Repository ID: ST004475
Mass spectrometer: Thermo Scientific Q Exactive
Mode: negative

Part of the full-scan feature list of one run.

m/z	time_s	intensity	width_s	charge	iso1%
434.237	72	1.3e5	2	-	-
273.127	72	1.3e5	2	-	-
316.079	72	1.1e5	6	-	-
436.291	72	9.1e4	3	-	-
343.170	72	3.2e5	8	-	-
299.044	72	3.1e5	7	-	-
405.286	72	2.9e5	5	-	-
297.280	72	2.5e5	3	-	-
315.058	72	2.4e5	7	-	-
321.174	72	2.0e5	3	-	-
375.025	72	1.9e5	6	-	-
309.280	72	1.8e5	3	-	-
237.150	72	1.8e5	5	-	-
367.358	72	1.7e5	4	-	-
325.311	72	1.7e5	2	-	-
457.298	72	8.8e4	5	-	-
307.264	73	2.8e5	3	-	-
301.006	73	2.6e5	5	-	-
339.291	73	2.2e5	3	-	-
358.994	73	2.1e5	5	-	-
658.516	73	2.0e5	2	-	-
377.004	73	1.9e5	3	-	-
410.800	73	1.7e5	3	-	-
433.049	73	1.7e5	2	-	-
305.049	73	1.5e5	7	-	-
379.197	73	9.1e4	3	-	-
301.023	73	2.7e5	7	-	-
356.190	73	2.3e5	2	-	-
360.200	73	2.1e5	3	-	-
305.161	73	2.1e5	11	-	-
541.082	73	1.8e5	3	-	-
496.045	73	1.6e5	10	-	-
328.232	73	1.5e5	2	-	-
343.249	73	1.3e5	3	-	-
215.967	73	1.3e5	4	-	-
280.094	73	1.2e5	15	-	-
341.306	73	1.1e5	3	-	-
313.275	73	1.0e5	3	-	-
321.044	73	9.5e4	9	-	-
320.169	74	3.1e5	2	-	-
